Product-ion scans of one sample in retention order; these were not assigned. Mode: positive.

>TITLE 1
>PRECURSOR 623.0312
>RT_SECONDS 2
Product m/z	rel_int
301.141	115
327.079	130
331.955	118
393.970	220
413.977	166
415.971	115
455.987	175
457.984	98
475.992	244
477.988	380
540.006	999
541.010	101
558.018	317
623.034	972
END

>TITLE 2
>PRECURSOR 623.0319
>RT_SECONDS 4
Product m/z	rel_int
301.142	90
327.078	150
331.952	109
351.961	84
393.972	250
413.974	157
415.974	131
455.988	172
475.992	213
477.989	386
540.007	999
541.009	110
558.016	324
623.032	921
END

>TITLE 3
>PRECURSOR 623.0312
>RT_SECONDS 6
Product m/z	rel_int
301.142	71
327.079	150
331.953	133
351.963	87
393.970	224
413.977	172
415.974	133
455.985	187
475.995	232
477.985	387
540.006	999
541.005	111
558.016	345
623.033	934
END

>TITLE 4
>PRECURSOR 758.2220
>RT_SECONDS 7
Product m/z	rel_int
167.058	452
225.045	303
239.098	445
281.050	139
299.062	999
300.059	248
301.059	168
355.066	196
356.071	118
359.029	484
360.028	141
415.038	185
429.082	160
503.101	196
END

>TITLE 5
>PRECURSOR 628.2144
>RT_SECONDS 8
Product m/z	rel_int
271.089	22
301.142	999
302.140	196
303.154	30
315.079	23
349.059	151
350.000	22
350.066	37
END

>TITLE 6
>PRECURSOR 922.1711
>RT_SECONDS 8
Product m/z	rel_int
301.141	999
302.144	176
303.148	26
644.014	27
END

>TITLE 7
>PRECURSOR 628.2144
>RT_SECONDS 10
Product m/z	rel_int
301.140	999
302.144	201
303.145	20
349.060	209
350.065	57
625.026	21
625.047	30
END

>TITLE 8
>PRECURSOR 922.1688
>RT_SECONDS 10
Product m/z	rel_int
301.141	999
302.143	152
643.990	21
644.026	36
END

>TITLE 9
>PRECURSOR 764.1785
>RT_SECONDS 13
Product m/z	rel_int
167.054	52
168.058	51
225.043	46
239.099	52
267.002	43
299.060	94
300.067	48
301.051	57
301.144	43
359.013	40
361.024	41
676.980	39
720.960	49
764.183	999
END

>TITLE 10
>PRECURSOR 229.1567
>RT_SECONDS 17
Product m/z	rel_int
95.071	72
114.070	160
142.091	851
143.094	84
144.096	70
155.082	95
184.018	54
229.158	999
END

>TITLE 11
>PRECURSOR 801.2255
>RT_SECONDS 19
Product m/z	rel_int
167.059	608
168.062	205
225.046	309
239.097	334
281.052	178
299.062	999
300.062	271
301.062	202
355.068	258
359.025	605
360.026	143
361.030	160
415.028	223
429.088	134
END

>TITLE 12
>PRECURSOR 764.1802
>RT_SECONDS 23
Product m/z	rel_int
159.032	126
167.063	180
169.058	146
225.049	154
239.094	293
240.095	137
299.066	241
300.067	229
301.066	290
302.054	162
360.021	211
361.038	160
418.036	128
764.183	999
END

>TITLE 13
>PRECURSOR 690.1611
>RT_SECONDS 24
Product m/z	rel_int
159.036	126
167.057	136
224.069	105
225.040	104
226.986	106
227.039	211
241.096	129
356.063	139
358.067	136
360.038	165
361.030	147
365.133	131
431.078	112
690.165	999
END

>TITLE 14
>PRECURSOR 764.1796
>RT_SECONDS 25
Product m/z	rel_int
167.055	258
225.047	260
227.046	130
240.099	210
241.098	163
299.064	319
300.063	278
301.056	224
302.060	144
359.035	165
361.024	214
362.031	125
416.034	112
764.185	999
END

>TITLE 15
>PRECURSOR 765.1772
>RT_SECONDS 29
Product m/z	rel_int
167.061	82
225.044	95
239.102	63
240.098	77
299.062	115
301.059	137
301.139	82
302.060	138
357.051	75
431.096	78
505.082	66
763.010	68
763.178	999
765.173	473
END

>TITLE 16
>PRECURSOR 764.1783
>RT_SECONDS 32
Product m/z	rel_int
167.057	479
239.096	343
241.090	195
299.062	722
300.065	475
301.057	396
301.136	195
302.063	243
357.063	243
359.031	241
360.026	241
417.038	185
431.093	242
764.183	999
END

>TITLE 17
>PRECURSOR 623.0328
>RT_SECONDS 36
Product m/z	rel_int
289.945	91
327.076	98
331.956	102
351.964	118
393.972	248
413.975	138
415.972	143
455.987	183
475.993	241
477.990	397
540.008	920
541.012	110
558.019	285
623.032	999
END

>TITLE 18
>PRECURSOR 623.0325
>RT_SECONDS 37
Product m/z	rel_int
301.140	85
327.078	98
331.955	152
351.958	97
393.970	242
413.978	190
415.971	163
455.992	213
475.991	225
477.989	396
540.006	999
541.008	122
558.018	313
623.032	892
END

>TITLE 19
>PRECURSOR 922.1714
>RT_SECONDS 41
Product m/z	rel_int
301.048	24
301.142	999
302.138	143
303.139	22
644.010	60
END

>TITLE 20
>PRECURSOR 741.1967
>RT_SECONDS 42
Product m/z	rel_int
149.048	167
167.060	609
225.046	189
226.048	91
239.096	349
281.050	105
299.061	999
300.065	245
301.058	122
344.978	144
355.071	158
359.026	552
360.030	152
415.034	135
END

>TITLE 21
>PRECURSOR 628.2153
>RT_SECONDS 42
Product m/z	rel_int
186.166	21
301.003	22
301.139	999
302.146	164
303.157	28
349.058	189
457.011	20
478.993	23
622.006	24
END

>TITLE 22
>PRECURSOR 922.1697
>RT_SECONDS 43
Product m/z	rel_int
301.076	55
301.140	999
302.145	124
644.001	38
END

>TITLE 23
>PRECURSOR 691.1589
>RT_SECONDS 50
Product m/z	rel_int
227.046	110
228.036	74
241.080	59
284.981	66
297.079	172
301.139	206
359.034	127
363.025	58
376.098	70
381.125	136
413.228	78
689.032	106
689.161	999
691.164	397
END

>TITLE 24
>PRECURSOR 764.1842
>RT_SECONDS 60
Product m/z	rel_int
167.061	412
223.066	233
227.038	218
239.092	347
241.091	250
299.055	466
300.062	573
301.040	439
301.065	391
302.053	236
355.063	214
360.017	223
431.087	214
764.184	999
END

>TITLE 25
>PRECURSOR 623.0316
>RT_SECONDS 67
Product m/z	rel_int
289.944	72
301.140	66
327.078	110
331.954	96
393.969	219
413.979	126
415.970	160
455.987	161
475.995	225
477.989	364
540.006	930
541.005	126
558.015	335
623.032	999
END

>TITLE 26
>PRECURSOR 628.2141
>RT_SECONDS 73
Product m/z	rel_int
245.088	23
301.143	999
302.144	198
303.155	36
349.024	28
349.062	100
350.064	22
END

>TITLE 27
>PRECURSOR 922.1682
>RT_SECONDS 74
Product m/z	rel_int
301.140	999
302.145	288
303.151	41
644.012	65
END

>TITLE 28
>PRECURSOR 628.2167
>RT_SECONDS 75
Product m/z	rel_int
271.087	26
301.141	999
302.145	131
303.150	81
319.161	23
349.061	135
350.044	26
350.071	28
END

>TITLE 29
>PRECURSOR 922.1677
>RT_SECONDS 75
Product m/z	rel_int
301.141	999
302.145	224
643.975	20
644.013	61
645.022	21
END

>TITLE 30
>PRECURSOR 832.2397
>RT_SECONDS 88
Product m/z	rel_int
167.057	311
225.045	217
239.097	486
285.011	119
295.108	141
299.064	526
300.060	174
355.071	999
356.070	333
357.057	184
359.035	171
373.065	116
415.031	157
416.049	138
END

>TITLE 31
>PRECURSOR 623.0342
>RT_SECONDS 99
Product m/z	rel_int
289.944	81
327.079	87
331.954	138
351.956	68
393.969	215
413.978	151
415.973	142
455.987	202
475.991	237
477.990	342
540.005	999
541.010	154
558.015	323
623.032	943
END

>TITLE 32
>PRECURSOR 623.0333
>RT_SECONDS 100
Product m/z	rel_int
289.941	84
327.076	91
331.952	134
351.964	91
393.969	191
413.976	134
415.972	125
455.986	204
475.991	234
477.991	419
540.005	999
541.006	134
558.018	298
623.030	985
END

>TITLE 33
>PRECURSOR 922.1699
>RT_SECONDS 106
Product m/z	rel_int
301.142	999
302.147	141
644.010	53
END

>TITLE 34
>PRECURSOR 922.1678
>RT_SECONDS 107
Product m/z	rel_int
301.143	999
302.094	24
302.148	110
319.152	25
644.006	38
END

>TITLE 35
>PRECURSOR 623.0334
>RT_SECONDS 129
Product m/z	rel_int
327.078	74
331.954	119
351.961	98
393.972	206
413.977	184
415.971	141
455.988	209
457.984	74
475.994	205
477.988	382
540.005	999
541.008	119
558.017	326
623.031	958
END

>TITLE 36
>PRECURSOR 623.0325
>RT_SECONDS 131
Product m/z	rel_int
327.077	67
331.951	137
351.960	65
393.967	195
413.979	145
415.975	159
455.985	200
457.977	58
475.994	214
477.988	364
540.006	999
541.010	121
558.017	265
623.033	900
END

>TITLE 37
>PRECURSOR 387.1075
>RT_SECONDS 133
Product m/z	rel_int
153.072	195
228.100	86
229.086	63
229.109	72
233.038	289
251.049	249
327.007	66
327.076	999
328.020	55
328.077	104
329.094	65
343.030	70
END

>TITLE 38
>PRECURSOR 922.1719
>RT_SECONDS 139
Product m/z	rel_int
301.140	999
302.146	218
303.125	24
342.171	21
END

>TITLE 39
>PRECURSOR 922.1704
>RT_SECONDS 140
Product m/z	rel_int
245.061	21
301.081	59
301.142	999
302.142	170
303.147	29
644.015	38
END

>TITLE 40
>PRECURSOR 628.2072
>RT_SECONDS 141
Product m/z	rel_int
297.063	29
301.051	24
301.141	999
302.147	219
303.140	27
315.147	23
349.060	237
350.051	46
625.035	47
END

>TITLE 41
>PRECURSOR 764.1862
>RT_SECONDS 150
Product m/z	rel_int
167.065	236
168.057	168
225.044	270
227.043	183
239.097	267
299.059	459
300.059	213
301.054	287
356.072	199
357.073	195
359.030	197
360.024	200
416.025	184
764.179	999
END

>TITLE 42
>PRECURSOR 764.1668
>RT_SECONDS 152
Product m/z	rel_int
167.054	156
225.048	143
239.096	386
240.090	179
299.066	313
300.063	249
301.052	326
355.067	140
357.078	184
358.066	138
359.033	329
360.041	180
361.028	331
764.166	999
END

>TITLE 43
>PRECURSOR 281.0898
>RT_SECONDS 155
Product m/z	rel_int
108.051	134
121.034	24
124.092	186
149.027	999
150.031	105
156.015	161
157.019	34
167.036	33
186.035	39
204.047	334
205.047	46
206.047	32
213.115	52
279.093	98
END

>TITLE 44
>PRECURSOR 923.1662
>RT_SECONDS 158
Product m/z	rel_int
226.005	34
264.096	23
301.001	24
301.076	392
301.141	999
302.076	68
302.128	117
302.147	149
303.059	36
303.083	27
303.151	24
349.062	38
643.987	41
644.020	34
END

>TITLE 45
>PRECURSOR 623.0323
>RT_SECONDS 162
Product m/z	rel_int
327.075	78
331.955	141
351.959	111
393.971	243
413.975	160
415.975	151
455.986	206
457.984	71
475.991	245
477.988	401
540.006	993
541.012	123
558.018	370
623.032	999
END

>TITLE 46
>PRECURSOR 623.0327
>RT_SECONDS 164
Product m/z	rel_int
289.943	69
327.080	74
331.948	126
351.960	70
393.971	205
413.977	165
415.970	121
455.985	211
475.991	212
477.992	334
540.003	972
541.012	121
558.014	267
623.033	999
END

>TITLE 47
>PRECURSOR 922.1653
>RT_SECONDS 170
Product m/z	rel_int
301.142	999
302.151	158
303.148	32
319.139	22
342.180	35
644.013	45
789.985	25
END

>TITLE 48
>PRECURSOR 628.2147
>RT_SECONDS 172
Product m/z	rel_int
301.139	999
302.142	138
303.146	44
305.107	20
332.944	21
349.062	190
350.059	51
355.108	22
END

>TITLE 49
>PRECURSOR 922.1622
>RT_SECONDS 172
Product m/z	rel_int
301.065	47
301.139	999
302.148	230
303.127	30
303.152	23
319.158	32
644.009	47
END

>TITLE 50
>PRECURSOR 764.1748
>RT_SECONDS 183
Product m/z	rel_int
167.058	189
169.057	279
225.043	142
285.036	124
299.063	539
300.058	216
301.055	266
302.062	291
302.148	134
346.979	194
359.027	209
360.031	203
362.027	141
764.177	999
END

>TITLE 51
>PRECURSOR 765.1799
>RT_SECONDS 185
Product m/z	rel_int
175.048	63
225.038	85
241.091	65
299.048	87
301.058	65
301.143	121
347.966	61
349.050	75
360.034	65
361.032	104
362.035	65
763.062	110
763.182	999
765.181	770
END

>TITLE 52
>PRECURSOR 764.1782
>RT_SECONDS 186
Product m/z	rel_int
167.054	204
225.014	120
225.049	122
227.032	159
240.098	134
299.060	508
300.067	200
301.060	349
302.055	151
359.011	179
360.031	211
361.027	164
416.999	120
764.186	999
END

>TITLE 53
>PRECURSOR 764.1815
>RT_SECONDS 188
Product m/z	rel_int
167.056	152
225.045	142
239.090	139
299.025	99
299.063	385
300.057	178
301.061	261
357.065	193
359.008	112
359.035	276
360.022	115
361.029	261
417.028	207
764.185	999
END

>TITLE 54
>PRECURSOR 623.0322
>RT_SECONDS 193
Product m/z	rel_int
289.947	74
327.078	77
331.956	138
351.958	85
393.973	177
413.977	126
415.970	136
455.989	191
475.993	229
477.989	392
540.008	999
541.008	121
558.017	319
623.033	909
END

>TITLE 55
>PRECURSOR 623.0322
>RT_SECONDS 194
Product m/z	rel_int
289.943	97
301.142	82
331.955	126
351.958	85
393.971	248
413.977	179
415.973	148
455.986	193
475.997	210
477.989	402
540.005	967
541.005	123
558.016	328
623.033	999
END

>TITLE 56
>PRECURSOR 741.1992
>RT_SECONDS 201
Product m/z	rel_int
149.049	81
167.060	489
225.045	193
226.040	86
239.098	318
299.064	999
300.060	282
301.064	127
301.133	77
344.976	181
355.080	85
359.027	346
360.023	123
415.042	133
END

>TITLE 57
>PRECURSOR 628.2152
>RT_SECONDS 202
Product m/z	rel_int
297.071	23
301.139	999
302.151	188
319.153	28
343.027	21
343.179	22
347.247	22
349.059	166
350.058	42
389.091	21
END

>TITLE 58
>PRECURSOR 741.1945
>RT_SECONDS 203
Product m/z	rel_int
167.060	598
169.055	119
225.045	357
239.091	280
299.062	999
300.063	328
301.070	96
341.013	152
344.985	304
346.985	107
359.029	721
360.034	290
415.033	145
416.044	100
END

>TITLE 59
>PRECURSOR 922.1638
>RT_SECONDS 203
Product m/z	rel_int
301.141	999
302.094	25
302.139	167
319.153	27
370.076	20
528.155	23
536.096	25
644.030	39
789.957	20
END

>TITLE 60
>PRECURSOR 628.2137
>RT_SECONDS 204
Product m/z	rel_int
301.141	999
302.066	27
302.144	197
319.152	24
349.061	112
350.060	23
END

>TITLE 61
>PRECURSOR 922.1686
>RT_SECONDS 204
Product m/z	rel_int
301.143	999
302.145	296
316.820	21
339.221	24
349.064	29
558.914	23
643.997	53
END

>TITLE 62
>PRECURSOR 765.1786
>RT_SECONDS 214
Product m/z	rel_int
167.060	143
169.048	120
225.045	104
299.064	132
300.058	138
301.060	124
301.131	74
302.063	105
349.053	86
356.993	65
419.033	121
505.106	76
763.178	999
765.186	759
END

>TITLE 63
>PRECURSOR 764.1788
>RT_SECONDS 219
Product m/z	rel_int
225.048	141
239.100	170
240.086	114
241.089	111
299.063	138
300.039	87
300.072	230
301.062	133
357.040	88
359.032	261
361.026	289
417.022	145
431.090	90
764.181	999
END

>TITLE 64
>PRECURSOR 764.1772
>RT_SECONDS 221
Product m/z	rel_int
167.057	314
225.045	149
239.092	193
241.096	235
299.064	167
300.062	177
301.056	375
302.056	228
303.064	144
357.074	173
359.030	213
360.031	243
361.016	262
764.182	999
END

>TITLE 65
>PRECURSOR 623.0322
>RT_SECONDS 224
Product m/z	rel_int
289.946	78
331.953	121
351.962	89
393.971	195
413.974	124
415.970	99
455.987	182
457.985	65
475.992	208
477.986	355
540.007	999
541.010	141
558.012	279
623.031	952
END

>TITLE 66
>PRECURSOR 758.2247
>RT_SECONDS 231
Product m/z	rel_int
167.059	270
168.059	133
225.046	167
239.097	525
240.097	155
285.011	134
299.062	999
300.064	201
301.059	175
355.067	190
359.027	378
360.027	157
415.041	257
429.089	166
END

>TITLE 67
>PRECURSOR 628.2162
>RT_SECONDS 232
Product m/z	rel_int
99.065	31
245.082	36
256.018	58
301.046	44
301.140	999
302.145	238
305.102	46
349.052	192
350.062	61
443.295	47
625.026	37
626.211	31
626.271	46
628.210	43
END

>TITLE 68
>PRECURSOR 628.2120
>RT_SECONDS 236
Product m/z	rel_int
255.111	31
271.094	34
299.121	39
299.146	45
300.154	54
301.143	999
302.146	147
303.133	55
339.975	28
342.174	33
349.055	111
350.043	61
527.271	46
625.048	39
END

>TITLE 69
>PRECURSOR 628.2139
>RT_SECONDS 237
Product m/z	rel_int
299.149	75
301.064	79
301.139	999
302.148	209
303.120	39
303.159	36
315.070	29
342.159	35
349.060	181
350.058	44
378.229	28
484.250	33
527.261	52
626.242	29
END

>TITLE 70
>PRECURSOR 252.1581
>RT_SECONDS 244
Product m/z	rel_int
104.057	166
182.099	999
183.106	111
END

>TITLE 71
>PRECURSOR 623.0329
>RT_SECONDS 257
Product m/z	rel_int
289.940	60
331.953	104
351.956	62
393.969	229
413.976	144
415.972	113
455.987	167
457.978	62
475.994	210
477.989	371
540.006	999
541.010	109
558.019	328
623.034	917
END

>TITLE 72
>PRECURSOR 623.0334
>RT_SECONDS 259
Product m/z	rel_int
287.946	76
289.945	83
331.953	111
351.959	81
393.970	209
413.977	164
415.975	147
455.986	212
475.994	221
477.988	400
540.006	953
541.008	137
558.018	354
623.034	999
END

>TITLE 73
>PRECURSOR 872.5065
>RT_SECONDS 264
Product m/z	rel_int
502.299	270
503.298	105
520.308	699
521.306	236
538.317	252
539.320	80
556.331	258
557.329	99
574.338	150
578.313	249
579.315	87
596.323	999
597.326	340
598.324	102
END

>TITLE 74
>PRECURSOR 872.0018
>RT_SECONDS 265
Product m/z	rel_int
502.299	228
503.304	86
520.305	586
521.310	190
538.318	208
556.327	245
557.328	94
560.300	89
574.337	112
578.313	243
579.317	69
596.322	999
597.328	401
598.318	110
END

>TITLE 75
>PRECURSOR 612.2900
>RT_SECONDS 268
Product m/z	rel_int
220.006	11
238.010	9
256.017	48
274.033	13
284.999	11
327.067	9
520.253	9
538.258	10
556.251	25
576.270	17
594.168	14
594.274	73
595.281	42
612.286	999
END

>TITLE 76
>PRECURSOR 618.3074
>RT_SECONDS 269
Product m/z	rel_int
327.079	58
331.956	89
333.946	54
351.960	101
393.969	209
413.977	161
415.972	138
455.991	186
457.987	63
475.995	241
477.992	333
540.007	999
558.016	326
618.305	798
END

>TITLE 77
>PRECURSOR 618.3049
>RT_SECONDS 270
Product m/z	rel_int
287.951	51
289.942	49
327.079	69
331.955	95
351.961	83
393.969	157
413.976	94
415.973	163
455.985	170
475.995	158
477.990	382
540.005	999
558.015	336
618.302	657
END

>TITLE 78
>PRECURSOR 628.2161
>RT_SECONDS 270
Product m/z	rel_int
301.078	66
301.140	999
302.148	249
349.065	164
350.064	79
351.062	31
351.210	48
574.233	61
575.180	33
592.241	36
610.243	36
610.271	46
618.305	32
625.043	36
END

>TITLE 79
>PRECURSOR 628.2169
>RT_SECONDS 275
Product m/z	rel_int
142.940	25
147.126	21
290.046	25
301.084	65
301.140	999
302.132	143
342.168	30
349.059	150
350.072	44
429.239	29
574.216	36
610.241	25
626.242	28
626.286	28
END

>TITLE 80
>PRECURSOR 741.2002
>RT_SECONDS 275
Product m/z	rel_int
167.059	551
168.059	119
225.044	317
239.096	549
281.051	213
285.009	131
299.063	999
300.066	193
301.037	125
344.973	150
355.072	226
359.027	558
360.030	224
415.046	186
END

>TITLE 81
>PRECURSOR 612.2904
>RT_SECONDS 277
Product m/z	rel_int
121.067	40
148.010	39
301.127	58
329.006	36
336.264	38
542.293	40
556.248	74
569.246	42
592.262	104
593.263	53
594.276	70
610.139	66
610.270	547
612.287	999
END

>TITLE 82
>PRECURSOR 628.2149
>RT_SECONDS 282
Product m/z	rel_int
175.166	21
246.038	20
297.063	30
301.058	41
301.138	999
302.043	25
302.137	129
319.155	21
349.058	140
353.213	21
541.240	22
557.277	20
597.215	22
625.044	21
END

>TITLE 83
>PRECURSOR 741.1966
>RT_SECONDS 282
Product m/z	rel_int
147.072	96
149.048	121
167.059	730
168.061	127
225.046	309
239.090	309
299.062	999
300.056	336
301.068	134
301.142	127
344.976	276
359.025	383
360.027	170
415.027	256
END

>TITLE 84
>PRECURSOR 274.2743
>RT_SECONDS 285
Product m/z	rel_int
102.099	64
106.094	62
137.096	98
149.029	98
149.137	52
151.118	57
163.074	52
191.144	80
195.137	224
196.145	60
255.163	50
256.267	241
257.267	88
274.278	999
END

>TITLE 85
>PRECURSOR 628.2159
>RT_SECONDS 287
Product m/z	rel_int
301.045	33
301.140	999
302.099	26
302.145	227
319.162	31
349.062	180
350.067	36
367.062	27
538.254	113
539.253	33
544.280	26
556.261	63
608.307	26
625.051	24
END

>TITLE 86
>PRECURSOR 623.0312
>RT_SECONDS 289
Product m/z	rel_int
289.943	71
327.079	100
331.952	107
351.959	75
393.971	207
413.974	141
415.972	141
455.989	204
475.995	222
477.990	350
540.006	999
541.007	95
558.013	261
623.032	916
END

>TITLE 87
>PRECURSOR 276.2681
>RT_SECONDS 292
Product m/z	rel_int
121.034	120
149.027	999
167.039	28
274.276	25
276.267	141
END

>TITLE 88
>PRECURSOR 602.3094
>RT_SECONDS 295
Product m/z	rel_int
142.945	14
159.105	11
169.991	28
189.168	11
219.090	11
226.010	98
341.282	15
363.222	11
581.300	11
596.288	27
599.260	25
600.297	62
602.308	999
END

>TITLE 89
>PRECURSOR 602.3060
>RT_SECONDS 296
Product m/z	rel_int
135.113	23
142.943	19
169.987	51
198.135	17
217.198	19
226.016	47
255.225	20
262.102	23
301.144	26
325.181	20
566.281	26
576.260	17
600.283	107
602.311	999
END

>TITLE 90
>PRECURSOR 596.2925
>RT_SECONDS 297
Product m/z	rel_int
148.007	107
256.016	109
315.158	57
319.116	53
522.244	71
524.281	59
542.296	116
558.288	76
560.281	87
578.287	146
579.300	65
594.186	58
594.287	186
596.288	999
END

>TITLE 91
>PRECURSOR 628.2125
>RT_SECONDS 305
Product m/z	rel_int
142.939	24
297.072	27
301.055	34
301.140	999
302.082	40
302.142	174
303.142	23
349.057	167
351.125	22
352.155	33
559.248	38
625.026	51
END

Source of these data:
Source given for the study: animalia
Mass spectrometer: maXis
Preparation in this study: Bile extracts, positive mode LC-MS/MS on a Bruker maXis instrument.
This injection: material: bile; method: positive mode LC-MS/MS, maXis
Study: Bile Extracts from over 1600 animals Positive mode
